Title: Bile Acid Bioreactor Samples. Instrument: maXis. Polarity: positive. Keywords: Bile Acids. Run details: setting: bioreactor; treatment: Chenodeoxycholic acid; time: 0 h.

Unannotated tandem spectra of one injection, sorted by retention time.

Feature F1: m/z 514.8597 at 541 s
125.128 3
133.086 9
177.111 3
188.101 6
221.130 3
267.267 5
294.858 4
311.293 100
312.294 32
313.289 3
333.182 3
378.227 3
485.312 3
497.362 3
506.338 3
513.321 6

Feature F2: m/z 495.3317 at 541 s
89.061 5
124.082 3
133.085 23
176.065 4
176.099 3
177.108 6
178.118 3
205.134 5
284.961 3
311.294 100
312.299 11
340.886 3
346.787 5

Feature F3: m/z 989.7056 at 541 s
117.088 7
133.091 7
135.005 6
175.092 6
177.110 15
221.139 8
239.150 5
311.294 100
312.299 51
487.390 5
565.664 5

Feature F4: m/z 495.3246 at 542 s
89.059 1
97.099 1
111.115 1
117.095 1
123.114 1
133.083 1
158.966 1
162.047 1
177.116 1
216.919 1
282.830 1
311.295 24
312.296 6
313.287 1
481.257 1
495.323 100

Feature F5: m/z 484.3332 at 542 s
94.074 4
97.067 4
133.088 4
137.131 6
151.149 5
198.032 5
311.294 100
312.294 28
313.296 4
481.264 5

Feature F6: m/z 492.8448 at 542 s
87.045 3
95.087 4
133.085 3
135.102 4
166.092 3
232.150 3
311.296 100
312.300 7
377.213 5
398.871 3
481.255 3

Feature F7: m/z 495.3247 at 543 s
311.294 4
312.297 1
495.322 100

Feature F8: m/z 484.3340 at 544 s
95.085 4
137.131 3
175.101 3
177.112 4
177.162 2
221.132 3
311.295 100
312.298 29
331.172 5
377.214 5
378.218 3
437.235 3

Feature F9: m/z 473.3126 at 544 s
79.938 4
95.084 4
133.084 18
134.098 5
140.903 3
146.025 6
177.109 8
179.008 4
242.845 4
265.174 5
267.176 4
306.104 4
311.295 100
312.302 18
471.332 4
473.308 24

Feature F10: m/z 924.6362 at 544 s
312.300 1
922.016 2
923.011 2
924.630 100

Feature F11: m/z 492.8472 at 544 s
133.087 6
184.887 6
200.000 9
221.149 7
297.284 9
311.294 100
312.299 19

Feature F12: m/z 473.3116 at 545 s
80.947 1
85.099 1
89.045 1
89.064 1
91.066 1
95.085 4
100.989 1
133.081 1
160.096 1
162.909 1
177.110 1
179.187 1
279.187 1
292.950 1
311.295 20
312.298 4
313.302 1
457.296 1
468.424 1
470.356 1
471.329 2
473.308 100

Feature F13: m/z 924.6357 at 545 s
923.627 100
924.630 56

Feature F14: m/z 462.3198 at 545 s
95.087 5
109.099 5
138.139 5
177.108 4
311.292 100
312.301 20
322.261 4

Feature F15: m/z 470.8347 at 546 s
85.103 10
267.271 10
290.001 10
311.293 100
312.292 25
377.248 17

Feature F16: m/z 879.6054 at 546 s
311.294 1
879.601 100

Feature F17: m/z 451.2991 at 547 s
89.062 6
133.092 5
134.090 6
140.065 7
176.063 10
184.888 5
249.917 5
266.981 6
311.294 100
451.302 21

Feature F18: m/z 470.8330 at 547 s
246.127 50
311.295 100
421.831 50

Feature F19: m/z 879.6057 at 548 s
879.602 100

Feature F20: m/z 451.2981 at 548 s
133.087 19
221.145 8
225.991 8
311.293 24
451.295 100

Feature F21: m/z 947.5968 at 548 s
311.296 9
565.732 5
835.587 10
879.597 100
880.577 14
880.620 28
881.602 13

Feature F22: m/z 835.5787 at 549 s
835.575 100

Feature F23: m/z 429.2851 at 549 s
158.960 100
164.926 38
284.816 43
288.004 37
288.156 42
311.291 62
426.772 41

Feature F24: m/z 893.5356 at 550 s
507.180 3
751.475 3
835.576 100
836.570 32
837.584 13
889.535 4
893.529 16

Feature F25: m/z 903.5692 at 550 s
311.292 6
312.145 4
472.769 3
791.547 7
835.576 100
836.583 42
837.585 12
838.582 4

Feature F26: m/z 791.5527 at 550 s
791.549 100

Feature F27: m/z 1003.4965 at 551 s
285.807 5
332.844 5
835.575 100
836.577 57
837.578 13
838.607 6

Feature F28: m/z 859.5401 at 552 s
133.089 3
311.294 16
312.300 3
544.241 2
547.265 6
791.547 100
792.555 44
793.560 8

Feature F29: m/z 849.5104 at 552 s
127.040 3
131.027 3
304.981 3
504.658 3
729.508 2
791.456 3
791.554 100
792.492 7
792.550 47
793.556 16
794.561 5
849.499 10

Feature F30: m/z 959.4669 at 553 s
791.550 100
792.554 55
793.569 14
794.540 2

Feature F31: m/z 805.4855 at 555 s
497.224 2
701.484 2
747.522 100
748.532 41
749.528 16
750.526 2
805.474 9

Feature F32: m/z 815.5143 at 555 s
238.973 6
311.294 27
362.740 5
747.525 100
748.522 53
749.532 11

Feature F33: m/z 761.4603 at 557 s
311.300 2
703.421 2
703.497 100
704.504 37
705.506 13
761.461 3

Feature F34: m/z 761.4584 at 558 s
111.117 5
164.009 4
192.916 4
436.990 4
449.266 4
703.402 3
703.497 100
704.496 39
705.505 11

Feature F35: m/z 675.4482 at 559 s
617.434 2
675.445 100

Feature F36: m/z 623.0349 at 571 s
125.992 4
289.941 7
292.919 4
331.954 11
351.960 7
353.956 7
393.975 17
395.967 4
411.978 4
413.976 13
415.971 15
416.956 4
455.986 22
457.983 8
475.995 20
477.989 38
478.986 4
540.006 98
541.007 11
558.016 33
559.010 5
623.032 100

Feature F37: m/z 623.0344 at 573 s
269.937 4
287.948 5
288.933 5
289.942 7
290.930 5
331.955 14
349.966 4
351.959 7
353.956 4
393.970 20
395.969 4
413.976 17
415.973 13
455.990 18
457.984 6
475.995 27
477.990 36
478.987 4
540.005 100
541.008 15
558.017 36
623.032 91

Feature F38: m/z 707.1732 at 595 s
211.091 5
225.064 7
281.045 8
283.226 4
284.815 6
297.081 4
299.072 6
300.071 7
303.025 7
304.268 5
339.283 5
343.017 7
355.068 10
356.069 6
357.059 9
359.022 5
360.025 8
361.024 14
371.120 5
372.100 5
704.492 5
707.172 100

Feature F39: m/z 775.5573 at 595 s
137.136 3
195.006 12
208.888 4
221.140 6
303.941 4
355.067 4
775.556 100

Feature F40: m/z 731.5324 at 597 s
95.084 5
107.085 4
195.006 4
339.313 3
591.542 6
731.530 100

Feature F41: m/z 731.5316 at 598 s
195.000 7
223.071 3
591.523 3
729.525 2
731.527 100

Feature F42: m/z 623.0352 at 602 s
289.943 7
329.956 4
331.955 11
333.950 4
351.959 7
353.953 5
373.964 4
393.970 21
413.977 12
415.973 13
455.987 18
457.986 7
475.994 18
477.989 38
478.986 5
540.007 100
541.011 13
558.017 29
559.028 4
623.032 95

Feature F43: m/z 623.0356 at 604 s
269.936 4
287.949 4
289.941 6
291.938 4
331.956 11
351.960 7
353.953 6
393.971 18
395.964 4
413.975 13
415.972 14
455.987 18
457.984 4
475.994 18
477.991 33
540.006 96
541.011 11
558.018 31
559.023 4
623.033 100

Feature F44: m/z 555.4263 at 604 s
176.067 5
199.866 5
228.059 4
297.261 4
435.013 4
555.425 100

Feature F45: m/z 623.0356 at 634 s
269.935 5
289.945 6
290.927 4
291.938 5
331.954 10
351.960 8
353.955 4
373.962 5
393.970 19
413.977 11
415.972 18
455.987 17
457.983 7
475.994 18
477.989 41
540.006 100
541.005 12
558.015 31
623.031 100

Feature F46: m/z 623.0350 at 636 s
269.939 4
289.942 7
290.928 4
331.954 12
333.951 4
351.959 7
353.957 5
373.965 4
393.971 18
395.966 3
413.975 11
415.972 14
455.987 18
457.980 5
475.992 19
477.988 38
478.982 6
540.006 100
541.009 11
558.017 29
559.018 4
623.032 83

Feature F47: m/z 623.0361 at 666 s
287.946 4
289.944 7
291.941 5
331.955 9
351.961 12
353.957 5
393.969 18
395.967 7
413.977 12
415.971 13
416.962 4
455.987 22
457.984 8
475.994 25
477.990 37
478.989 5
540.006 100
541.006 12
558.018 32
559.024 4
623.032 100

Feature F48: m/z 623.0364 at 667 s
269.936 5
287.949 4
289.944 5
331.954 9
351.963 6
353.956 6
373.966 4
393.973 18
395.969 6
413.976 15
415.973 13
455.987 16
457.980 7
475.995 20
477.990 40
478.985 7
540.008 100
541.009 13
558.018 29
559.023 4
623.032 94

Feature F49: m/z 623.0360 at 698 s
269.942 10
269.998 6
287.951 7
289.943 6
291.942 9
331.955 6
351.962 15
352.948 6
393.971 27
395.965 6
411.978 8
413.974 15
415.970 11
455.984 23
458.000 10
475.995 16
477.988 46
495.992 6
540.005 84
541.014 7
558.017 28
623.032 100

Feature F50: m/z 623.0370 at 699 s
204.974 4
289.942 7
290.929 7
291.939 6
311.955 4
331.952 10
333.946 6
353.956 12
371.965 6
393.970 15
395.973 6
413.982 16
415.966 11
455.987 17
457.975 6
475.994 18
477.994 30
478.984 6
540.009 100
541.006 9
558.019 28
623.033 65

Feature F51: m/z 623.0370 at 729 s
213.031 20
226.954 27
269.937 23
283.017 21
292.926 22
352.910 21
415.981 35
540.007 100
540.933 25
558.040 27
623.043 54

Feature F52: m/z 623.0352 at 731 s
218.922 20
226.950 24
415.978 22
455.986 44
477.987 20
539.999 71
623.038 100

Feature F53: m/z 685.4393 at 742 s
176.064 11
312.046 5
683.419 4
685.437 100

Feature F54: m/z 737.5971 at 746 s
158.965 6
226.960 11
270.956 6
312.034 5
737.589 100

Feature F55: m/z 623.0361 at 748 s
218.055 28
227.994 30
296.938 28
331.953 28
373.964 38
413.981 28
447.047 30
478.005 68
540.007 100
558.029 51
623.036 88

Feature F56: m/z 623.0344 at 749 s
90.977 31
176.066 34
207.007 19
226.947 24
252.970 23
268.965 19
278.055 20
333.957 20
349.984 23
413.968 19
423.074 18
540.020 40
558.026 64
623.042 100

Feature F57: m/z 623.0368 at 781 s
90.976 44
213.010 39
216.922 100
226.954 36
393.965 46
457.982 56
475.987 47
477.977 60
539.997 46
540.026 56
541.005 50
558.029 45
623.028 99

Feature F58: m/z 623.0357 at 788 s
158.965 13
174.057 8
216.923 6
226.949 9
287.957 10
289.941 7
290.929 7
310.013 7
311.948 9
331.951 12
333.949 7
349.962 7
351.955 8
393.963 14
415.981 9
455.989 9
475.995 14
477.989 50
540.008 100
541.013 7
558.013 15
623.030 78

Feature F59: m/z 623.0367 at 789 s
90.979 11
184.893 10
216.916 7
226.959 7
311.101 7
311.946 6
329.964 6
351.955 21
354.939 11
393.972 12
413.975 30
415.978 16
455.989 60
457.002 7
475.998 32
477.992 42
494.006 9
540.006 100
541.010 10
542.015 9
558.018 56
623.031 89

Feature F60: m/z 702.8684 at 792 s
158.964 12
200.956 2
226.950 100
227.957 4
228.955 2
294.934 3
362.926 14
430.913 8
